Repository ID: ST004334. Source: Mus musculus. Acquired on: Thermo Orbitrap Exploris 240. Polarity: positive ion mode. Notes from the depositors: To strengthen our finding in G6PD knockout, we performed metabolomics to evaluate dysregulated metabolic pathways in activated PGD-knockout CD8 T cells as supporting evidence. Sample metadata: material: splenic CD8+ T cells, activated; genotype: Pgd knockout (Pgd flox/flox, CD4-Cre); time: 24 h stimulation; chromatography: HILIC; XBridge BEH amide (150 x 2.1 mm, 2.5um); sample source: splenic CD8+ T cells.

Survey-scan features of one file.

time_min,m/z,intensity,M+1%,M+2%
8.94,476.063,8.6e4,21,-
8.94,132.094,5.0e4,-,-
8.94,238.093,3.8e4,-,-
8.96,583.123,1.0e5,22,-
8.96,319.030,7.5e4,-,-
8.96,341.012,6.7e4,-,-
8.96,734.148,4.5e4,-,-
8.96,490.152,3.9e4,-,-
8.97,202.078,5.7e5,-,-
8.97,454.081,2.1e5,-,-
8.97,189.988,9.3e4,-,-
8.97,122.081,6.9e4,-,-
8.97,605.106,5.8e4,-,-
8.99,627.087,9.5e4,24,-
9.00,325.038,3.0e5,-,-
9.00,392.287,5.5e4,-,-
9.02,418.083,3.4e4,-,-
9.04,267.059,1.2e5,13,-
9.05,262.038,5.2e4,-,-
9.07,283.126,1.8e5,-,-
9.12,351.158,5.0e4,-,-
9.14,158.154,1.9e5,9,-
9.19,234.170,6.2e4,-,-
9.19,132.108,3.5e4,-,-
9.26,281.048,3.6e4,-,-
9.28,304.175,3.4e4,-,-
9.29,176.066,4.4e5,-,-
9.29,154.084,3.4e5,-,-
9.29,395.195,5.9e4,14,-
9.31,158.118,3.9e5,-,-
9.31,280.121,5.3e4,-,-
9.33,324.110,2.3e5,-,-
9.33,326.109,9.4e4,15,-
9.33,422.195,8.3e4,-,-
9.33,305.108,7.5e4,16,-
9.33,227.660,6.9e4,-,-
9.33,329.142,6.2e4,-,-
9.33,263.196,6.0e4,-,-
9.33,455.205,3.9e4,34,54
9.35,285.178,1.9e5,12,-
9.35,319.116,9.1e4,13,36
9.35,170.058,6.7e4,-,-
9.35,346.092,3.9e4,-,-
9.36,294.227,5.5e4,-,-
9.38,244.079,8.8e4,-,-
9.38,239.001,5.8e4,-,-
9.40,192.102,5.9e4,-,-
9.40,303.135,3.9e4,-,-
9.42,327.090,8.4e4,13,-
9.44,202.078,5.5e5,-,-
9.46,139.123,2.8e5,6,-
9.46,194.022,2.4e5,-,-
9.46,420.332,4.6e4,-,-
9.46,216.058,3.8e4,-,-
9.47,267.968,1.3e5,-,-
9.47,185.165,4.3e4,-,-
9.49,175.058,8.9e4,-,-
9.49,164.007,5.9e4,-,-
9.49,252.939,4.5e4,-,-
9.49,250.941,4.3e4,-,-
9.51,158.154,5.2e5,9,-
9.51,269.966,1.3e5,-,-
9.51,347.099,4.3e4,-,-
9.53,181.033,5.6e5,-,-
9.53,162.009,1.4e5,-,-
9.55,216.171,2.0e5,9,-
9.55,128.954,4.6e4,-,-
9.55,130.086,3.5e4,-,-
9.57,160.097,5.5e4,-,-
9.59,194.022,3.6e5,4,-
9.59,172.040,2.2e5,-,-
9.59,265.999,6.3e4,-,-
9.59,323.065,5.7e4,13,-
9.59,270.993,5.6e4,-,-
9.61,134.117,6.7e5,-,-
9.61,345.046,8.0e4,10,-
9.61,148.042,3.9e4,-,-
9.68,195.995,3.8e4,-,-
9.72,156.042,4.5e4,-,-
9.76,140.068,2.6e5,3,-
9.77,325.038,3.1e5,10,-
9.77,341.012,8.3e4,11,12
9.77,176.134,5.4e4,-,-
9.79,152.032,3.9e5,-,-
9.79,627.087,8.1e4,24,-
9.81,476.062,8.5e4,-,-
9.81,251.196,6.4e4,12,-
9.81,605.105,4.3e4,20,-
9.85,174.014,4.8e5,-,-
9.85,454.081,2.1e5,16,-
9.85,319.030,8.0e4,-,-
9.85,176.134,6.4e4,-,-
9.85,583.123,5.9e4,26,-
9.85,470.055,3.5e4,-,-
9.87,140.002,3.9e5,-,-
9.89,189.987,7.4e4,-,-
9.89,176.144,7.4e4,-,-
9.90,144.102,2.6e5,5,-
9.90,167.964,5.8e4,-,-
9.90,176.145,5.4e4,-,-
